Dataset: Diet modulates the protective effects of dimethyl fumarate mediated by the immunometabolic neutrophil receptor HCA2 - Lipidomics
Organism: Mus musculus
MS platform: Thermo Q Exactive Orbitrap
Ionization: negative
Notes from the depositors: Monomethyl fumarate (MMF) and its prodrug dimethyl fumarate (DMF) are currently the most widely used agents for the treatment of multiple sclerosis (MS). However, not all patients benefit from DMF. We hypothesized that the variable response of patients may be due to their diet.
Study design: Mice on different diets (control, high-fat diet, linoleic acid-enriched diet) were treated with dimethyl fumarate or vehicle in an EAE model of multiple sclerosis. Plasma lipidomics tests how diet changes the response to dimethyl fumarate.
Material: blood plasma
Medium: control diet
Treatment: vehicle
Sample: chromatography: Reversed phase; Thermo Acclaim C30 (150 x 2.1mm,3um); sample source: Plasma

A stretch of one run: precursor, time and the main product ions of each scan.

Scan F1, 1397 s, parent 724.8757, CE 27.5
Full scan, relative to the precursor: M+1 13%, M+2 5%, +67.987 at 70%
50-100%: 91.9750,112.9873 | 20-50%: 186.9397,248.9608,309.6638,357.2823,523.0562 | 5-20%: 50.9001,51.9992

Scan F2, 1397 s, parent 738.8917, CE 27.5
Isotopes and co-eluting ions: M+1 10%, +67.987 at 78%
50-100%: 91.9750 | 20-50%: 112.9868,174.9228,231.7485,242.0666,248.9645,324.1227,404.7456,425.7479

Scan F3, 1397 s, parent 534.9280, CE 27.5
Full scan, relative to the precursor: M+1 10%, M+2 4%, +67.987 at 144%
50-100%: 91.9733,228.0835,262.1449,425.8123 | 20-50%: 91.9780,112.9872,379.1014

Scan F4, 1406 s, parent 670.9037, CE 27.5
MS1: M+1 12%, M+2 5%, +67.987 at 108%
50-100%: 91.9722,91.9782,112.9871,381.7926,593.8318 | 20-50%: 69.9705,99.8992

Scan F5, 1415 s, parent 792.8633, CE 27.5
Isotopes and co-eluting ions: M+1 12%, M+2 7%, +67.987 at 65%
50-100%: 91.9721,91.9781,112.9872,248.9605 | 20-50%: 105.8840,206.8306

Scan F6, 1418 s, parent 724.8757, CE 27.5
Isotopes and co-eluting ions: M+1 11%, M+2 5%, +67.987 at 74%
50-100%: 91.9736 | 20-50%: 112.9865,168.9502,182.8920,194.9954,248.9598,688.2164

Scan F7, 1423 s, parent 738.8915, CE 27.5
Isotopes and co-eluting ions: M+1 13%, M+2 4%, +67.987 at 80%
50-100%: 91.9773,112.9877 | 20-50%: 62.9199,269.2832,335.3817,500.5929,527.0392

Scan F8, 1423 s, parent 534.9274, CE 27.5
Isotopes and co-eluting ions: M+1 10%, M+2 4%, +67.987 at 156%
50-100%: 91.9767,111.8981,112.9872,232.8169,279.2878,321.7804,334.7583,437.2817,449.0502,493.2504,507.4070 | 20-50%: 75.0086

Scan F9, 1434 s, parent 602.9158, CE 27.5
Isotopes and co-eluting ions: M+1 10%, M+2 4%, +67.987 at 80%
50-100%: 91.9738,91.9790,95.9160,112.9877,185.2376,318.2953,544.3359 | 20-50%: 74.0365

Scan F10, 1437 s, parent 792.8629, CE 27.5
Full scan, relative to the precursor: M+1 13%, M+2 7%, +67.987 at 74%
50-100%: 91.9766,112.9874,248.9609 | 20-50%: 58.0006,59.9400,73.8940,86.9041,101.8663,219.2037,290.0572,361.8742,448.3010,522.2045,549.2684

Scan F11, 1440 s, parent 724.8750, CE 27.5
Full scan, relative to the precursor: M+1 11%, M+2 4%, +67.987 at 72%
50-100%: 91.9734,112.9870 | 20-50%: 55.0379,69.9965,75.9592,78.9944,126.1549,150.0043,536.6852

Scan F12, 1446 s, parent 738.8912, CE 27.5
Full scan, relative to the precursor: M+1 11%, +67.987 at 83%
50-100%: 91.9722,91.9781,112.9871 | 20-50%: 57.0483,183.2043,570.9079

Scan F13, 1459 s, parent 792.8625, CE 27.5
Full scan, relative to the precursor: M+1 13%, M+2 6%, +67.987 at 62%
50-100%: 91.9783,112.9876,248.9609 | 20-50%: 91.9720,124.1365,152.0087,283.0047,341.2898,451.2507,461.3456

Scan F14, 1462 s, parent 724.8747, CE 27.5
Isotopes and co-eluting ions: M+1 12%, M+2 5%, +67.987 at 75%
50-100%: 91.9771 | 20-50%: 64.9397,73.0068,112.9866,248.9611,337.8069,400.7425

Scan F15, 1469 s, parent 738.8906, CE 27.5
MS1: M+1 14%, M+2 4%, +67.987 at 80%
50-100%: 91.9780,112.9874,189.8378,410.7919,600.5616 | 20-50%: 107.8981,176.9715,204.1286,414.4488,468.2552,505.8494

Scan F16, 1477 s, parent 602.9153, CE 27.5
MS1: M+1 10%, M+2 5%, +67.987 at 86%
50-100%: 91.9732,91.9786,112.9879,532.5138 | 20-50%: 55.0867,417.2793,482.4995,587.3166

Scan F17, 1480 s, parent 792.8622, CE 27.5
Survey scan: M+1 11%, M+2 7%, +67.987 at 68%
50-100%: 91.9739,248.9617 | 20-50%: 112.9873,295.2605,384.1851,426.4392,607.8164

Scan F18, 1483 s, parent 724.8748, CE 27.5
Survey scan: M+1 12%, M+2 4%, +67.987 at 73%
50-100%: 91.9750 | 20-50%: 112.9872,132.0601,136.1261,214.1783,274.0175,293.2209,333.3744

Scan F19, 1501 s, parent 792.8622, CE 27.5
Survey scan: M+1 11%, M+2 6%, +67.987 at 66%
50-100%: 91.9726,91.9784,112.9872,248.9601 | 20-50%: 89.9195,180.9741,222.1211,246.7983,320.1457,339.0632,349.1969,574.9038,683.1692,742.9214,772.3022

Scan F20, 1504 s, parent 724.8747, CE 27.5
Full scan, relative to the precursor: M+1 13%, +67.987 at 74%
50-100%: 91.9774,112.9872 | 20-50%: 143.9364,144.8777,167.8360,210.1605,474.2049,548.1328

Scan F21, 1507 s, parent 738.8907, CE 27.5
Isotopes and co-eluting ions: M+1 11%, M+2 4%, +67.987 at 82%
50-100%: 91.9734 | 20-50%: 70.0715,112.9870,197.9984,203.7626,639.6600

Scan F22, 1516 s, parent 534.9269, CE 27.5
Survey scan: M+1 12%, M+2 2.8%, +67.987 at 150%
50-100%: 91.9762,112.9871 | 20-50%: 101.1390,126.8676,138.9295,152.1278,357.2043,359.0463,425.0963

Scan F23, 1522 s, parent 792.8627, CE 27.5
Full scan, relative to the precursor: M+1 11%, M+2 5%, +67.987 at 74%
50-100%: 91.9740,112.9870,248.9611 | 20-50%: 56.0415,81.9617,255.8176,548.6447

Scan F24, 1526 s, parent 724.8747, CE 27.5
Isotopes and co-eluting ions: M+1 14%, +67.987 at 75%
50-100%: 91.9714,91.9772,112.9875 | 20-50%: 248.9594,295.1807,377.7622,457.6658,475.7058,514.6562,544.0128

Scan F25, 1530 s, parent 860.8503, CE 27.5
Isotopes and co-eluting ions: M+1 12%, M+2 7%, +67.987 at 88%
50-100%: 91.9735 | 20-50%: 63.9516,112.9875,161.1752,165.1523,180.9733,218.8189,248.9606,308.9058,316.9471,546.7353,702.5977 | 5-20%: 72.9853

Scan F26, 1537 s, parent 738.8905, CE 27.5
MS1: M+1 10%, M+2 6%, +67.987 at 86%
50-100%: 91.9732 | 20-50%: 104.0449,209.9428,249.7492,347.3183,393.3777,467.2100

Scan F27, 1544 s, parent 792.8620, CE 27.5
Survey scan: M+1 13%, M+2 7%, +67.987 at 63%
50-100%: 91.9714,91.9776,112.9874,248.9587 | 20-50%: 104.9854,172.9873,176.8751,377.3692

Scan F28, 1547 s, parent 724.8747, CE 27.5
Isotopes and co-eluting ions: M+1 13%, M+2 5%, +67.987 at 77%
50-100%: 91.9765 | 20-50%: 53.0260,112.9875,248.9612,286.1463,366.0647

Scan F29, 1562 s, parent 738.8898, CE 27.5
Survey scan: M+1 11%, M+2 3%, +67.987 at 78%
50-100%: 91.9758 | 20-50%: 333.0390,354.5830,530.7886

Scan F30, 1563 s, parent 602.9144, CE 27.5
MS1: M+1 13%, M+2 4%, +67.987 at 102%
50-100%: 91.9747 | 20-50%: 112.9873,219.0771,346.2610,521.3099,571.5610

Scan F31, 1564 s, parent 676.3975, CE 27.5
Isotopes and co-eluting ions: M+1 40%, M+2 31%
50-100%: 91.9764,587.4110 | 20-50%: 61.0114,78.9181,99.8605,143.8145,417.2243,505.7513,586.3043,618.3909 | 5-20%: 82.0393

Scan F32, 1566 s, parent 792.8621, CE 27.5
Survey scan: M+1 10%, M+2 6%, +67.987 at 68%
50-100%: 91.9734,112.9873,248.9606 | 20-50%: 90.1201,358.2567,402.0642,433.8467,463.1027,568.2311

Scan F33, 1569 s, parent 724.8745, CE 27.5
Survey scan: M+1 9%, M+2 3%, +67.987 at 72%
50-100%: 91.9759,112.9868 | 20-50%: 101.8489,646.6373

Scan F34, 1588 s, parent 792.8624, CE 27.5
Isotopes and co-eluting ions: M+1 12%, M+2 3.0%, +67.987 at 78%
50-100%: 91.9762,112.9872,248.9610 | 20-50%: 66.9788,168.8076,589.0026,773.6692

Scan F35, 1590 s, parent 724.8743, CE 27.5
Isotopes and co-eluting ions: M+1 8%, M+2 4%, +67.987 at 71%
50-100%: 91.9751 | 20-50%: 90.8616,102.1928,123.4341,147.6743,163.5918,248.9612,293.4160

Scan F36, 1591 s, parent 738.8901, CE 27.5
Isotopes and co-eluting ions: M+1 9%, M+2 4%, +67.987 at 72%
50-100%: 91.9744 | 20-50%: 59.0382,112.0196,174.1340,213.8305,341.9598

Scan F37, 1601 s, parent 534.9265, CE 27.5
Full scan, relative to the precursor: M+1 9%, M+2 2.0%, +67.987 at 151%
50-100%: 91.9748,112.9869 | 20-50%: 261.2062,264.0952

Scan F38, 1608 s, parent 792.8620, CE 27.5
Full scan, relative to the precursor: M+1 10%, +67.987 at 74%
50-100%: 91.9769 | 20-50%: 112.9868,126.1669,248.9590,379.2768,659.8550

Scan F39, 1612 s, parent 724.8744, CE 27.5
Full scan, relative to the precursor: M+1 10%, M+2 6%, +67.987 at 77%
50-100%: 91.9755,248.9599 | 20-50%: 112.1352,112.9872,180.9730,265.0791,267.2329,721.0999

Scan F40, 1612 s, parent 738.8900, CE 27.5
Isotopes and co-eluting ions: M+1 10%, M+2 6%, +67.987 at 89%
50-100%: 91.9745 | 20-50%: 64.9711,72.8786,89.8893,94.8806,112.9872,201.2311,265.2468,331.2496

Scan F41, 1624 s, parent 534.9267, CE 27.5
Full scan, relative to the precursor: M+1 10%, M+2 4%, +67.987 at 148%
50-100%: 66.4748,75.3649,84.9536,87.6856,112.9874,118.2246,143.4157,239.8793

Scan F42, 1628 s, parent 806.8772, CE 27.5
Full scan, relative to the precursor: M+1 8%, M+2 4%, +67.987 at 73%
50-100%: 91.9732,91.9792,112.9876 | 20-50%: 66.0052,81.8865,157.1933,218.0538,322.9513

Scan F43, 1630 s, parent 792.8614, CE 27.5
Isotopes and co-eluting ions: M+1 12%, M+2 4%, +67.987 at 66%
50-100%: 91.9733,112.9876,248.9612 | 20-50%: 65.9006,74.1038,82.9746,219.9186,243.2782,251.0491,459.2106,760.5441

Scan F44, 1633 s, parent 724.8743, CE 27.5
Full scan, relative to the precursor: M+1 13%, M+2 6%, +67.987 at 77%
50-100%: 91.9750 | 20-50%: 112.9871,126.8449,248.9618,384.4634

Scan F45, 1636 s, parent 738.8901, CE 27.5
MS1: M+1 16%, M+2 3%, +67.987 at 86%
50-100%: 91.9732 | 20-50%: 69.0465,239.8524,248.9602,525.1353

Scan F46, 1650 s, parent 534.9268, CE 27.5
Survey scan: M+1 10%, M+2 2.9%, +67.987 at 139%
50-100%: 53.4098,91.9725,91.9775,112.9874,143.2902 | 20-50%: 58.6798,63.6237,65.2255,71.7154,72.2355,113.4475,120.7602

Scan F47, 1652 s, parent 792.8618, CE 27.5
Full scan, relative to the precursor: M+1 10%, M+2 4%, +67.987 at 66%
50-100%: 91.9773,112.9872,248.9610 | 20-50%: 61.0081,64.0846,86.9328,174.1606,180.9745,220.7634,346.2038,465.2342,491.2526,522.5133,522.8855,534.6342,575.7199,713.9096,780.9384

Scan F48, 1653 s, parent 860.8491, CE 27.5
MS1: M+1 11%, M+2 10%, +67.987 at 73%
50-100%: 91.9781,112.9871,248.9615,625.9910,746.8685 | 20-50%: 66.9228,107.8495,114.1489,157.1965,180.9725,266.8557,316.9483,372.2297,709.3734,751.7373

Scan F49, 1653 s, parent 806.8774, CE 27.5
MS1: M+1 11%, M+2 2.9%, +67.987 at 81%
50-100%: 91.9771,112.9869 | 20-50%: 248.9616,374.0163,385.2838,445.3429,647.9622

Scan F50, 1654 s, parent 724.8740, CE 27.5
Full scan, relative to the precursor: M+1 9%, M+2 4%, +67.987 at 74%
50-100%: 91.9725,91.9784,112.9869,248.9603,563.2861 | 20-50%: 181.1209,240.1559,336.3683

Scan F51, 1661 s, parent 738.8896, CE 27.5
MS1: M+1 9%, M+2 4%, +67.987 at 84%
50-100%: 91.9777 | 20-50%: 54.9939,73.0213,112.9871,132.0804,229.0684,470.4156,604.4199,653.6027,713.0844

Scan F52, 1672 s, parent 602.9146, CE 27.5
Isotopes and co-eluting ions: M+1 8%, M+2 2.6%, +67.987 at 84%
50-100%: 91.9726,91.9782,112.9872,371.0862

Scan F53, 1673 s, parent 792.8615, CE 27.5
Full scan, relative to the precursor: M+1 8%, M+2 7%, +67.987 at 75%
50-100%: 91.9736,112.9872,248.9625 | 20-50%: 180.9746,250.3078,296.2972,655.4536,662.2338

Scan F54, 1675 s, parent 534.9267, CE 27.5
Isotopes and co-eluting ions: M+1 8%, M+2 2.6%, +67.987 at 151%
50-100%: 91.9753 | 20-50%: 61.0826,62.0041,112.9869,132.0533,332.2018,353.1239,425.2184,430.4505

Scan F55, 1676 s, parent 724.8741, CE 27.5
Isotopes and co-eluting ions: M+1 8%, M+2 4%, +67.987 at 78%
50-100%: 91.9738,91.9794 | 20-50%: 58.0808,112.9874,248.9608,367.3455,503.2610,535.8220,644.0554

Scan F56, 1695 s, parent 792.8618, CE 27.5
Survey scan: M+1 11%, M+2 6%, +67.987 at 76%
50-100%: 91.9725,248.9611 | 20-50%: 66.0284,73.9245,99.8840,112.9873,131.1217,163.0291,187.0601,446.4167

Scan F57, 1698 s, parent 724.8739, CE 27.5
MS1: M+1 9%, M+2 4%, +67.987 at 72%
50-100%: 91.9750,112.9873 | 20-50%: 248.9608,296.7768,318.0208

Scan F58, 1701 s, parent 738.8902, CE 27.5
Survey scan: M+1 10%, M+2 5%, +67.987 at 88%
50-100%: 91.9730,91.9789,431.8114 | 20-50%: 71.0699,98.1349,105.8646,168.8530,254.2761,262.1283,572.5826

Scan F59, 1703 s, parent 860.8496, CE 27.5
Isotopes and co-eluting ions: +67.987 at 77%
50-100%: 91.9727,91.9788,112.9874,248.9614 | 20-50%: 62.0874,88.9113,122.9558,176.1887,384.9372,425.9732,623.7724,639.2610

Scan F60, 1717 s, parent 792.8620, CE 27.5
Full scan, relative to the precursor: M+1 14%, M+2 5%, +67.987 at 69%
50-100%: 91.9733,248.9623 | 20-50%: 63.0823,112.9871,207.8752

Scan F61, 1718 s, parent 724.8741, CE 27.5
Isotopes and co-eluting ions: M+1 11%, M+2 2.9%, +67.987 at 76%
50-100%: 77.9012,91.9730,91.9779,98.9878,107.8662,112.9876,147.0517,177.8635,248.9615,249.0307,276.9713,319.8847,343.8119,526.9012

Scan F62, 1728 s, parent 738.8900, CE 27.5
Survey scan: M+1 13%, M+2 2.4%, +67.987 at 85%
50-100%: 91.9734,112.9868 | 20-50%: 80.0044,93.9592,345.9479

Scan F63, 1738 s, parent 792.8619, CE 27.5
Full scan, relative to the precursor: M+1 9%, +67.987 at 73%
50-100%: 91.9732,112.9872,180.9746,248.9611 | 20-50%: 56.9673,110.9908,123.1329,290.8972,618.7348

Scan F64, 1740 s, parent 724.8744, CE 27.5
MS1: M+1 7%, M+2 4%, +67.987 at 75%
50-100%: 91.9752 | 20-50%: 70.9962,112.9869,147.9116,198.8748,248.9611,547.6349,683.3449

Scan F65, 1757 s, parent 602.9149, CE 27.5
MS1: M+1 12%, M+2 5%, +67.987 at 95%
50-100%: 91.9777,112.9867,156.0319,354.1419 | 20-50%: 61.0037

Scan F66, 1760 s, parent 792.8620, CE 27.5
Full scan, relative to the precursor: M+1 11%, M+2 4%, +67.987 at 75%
50-100%: 91.9746,112.9870,248.9607 | 20-50%: 180.9756,183.9480,207.9700,265.2396,674.7843

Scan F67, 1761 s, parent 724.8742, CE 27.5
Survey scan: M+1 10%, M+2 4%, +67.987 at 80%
50-100%: 91.9750,112.9877 | 20-50%: 184.0069,248.9620,277.1323,354.1465,502.8171,715.0516

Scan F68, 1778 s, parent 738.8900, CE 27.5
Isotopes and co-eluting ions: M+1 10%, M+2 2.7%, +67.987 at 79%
50-100%: 91.9738 | 20-50%: 80.0117,89.8965,135.0374,271.8829,289.1619,290.2470,438.3589,444.8730,537.9083

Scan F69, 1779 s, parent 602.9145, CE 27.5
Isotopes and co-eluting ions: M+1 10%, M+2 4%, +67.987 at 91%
50-100%: 91.9720,91.9780 | 20-50%: 58.9652,68.7388,73.3838,238.4535

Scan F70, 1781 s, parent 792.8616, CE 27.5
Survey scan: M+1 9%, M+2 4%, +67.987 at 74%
50-100%: 91.9728,91.9789,112.9874,248.9605 | 20-50%: 180.9737,210.9740,603.0530,746.6379

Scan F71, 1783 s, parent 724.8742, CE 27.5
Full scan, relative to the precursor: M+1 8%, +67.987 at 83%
50-100%: 91.9735,112.9872,248.9602 | 20-50%: 75.1052,136.9110,203.9617,326.2735,357.7711,448.8151,652.6700

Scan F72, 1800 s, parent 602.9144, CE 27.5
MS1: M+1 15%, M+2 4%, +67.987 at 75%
50-100%: 91.9759 | 20-50%: 61.7939,62.4898,64.4134,65.3905,69.2699,76.1238,112.9871,283.6187,435.5780,471.2264

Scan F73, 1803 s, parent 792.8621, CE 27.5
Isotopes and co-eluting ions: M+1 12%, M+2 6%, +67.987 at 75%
50-100%: 91.9724,91.9784,112.9872,248.9608

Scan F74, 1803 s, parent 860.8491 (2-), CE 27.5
50-100%: 248.9601,316.9486 | 20-50%: 229.1507,293.1746,396.6643,504.8085,507.1139 | 5-20%: 126.8672,145.3699
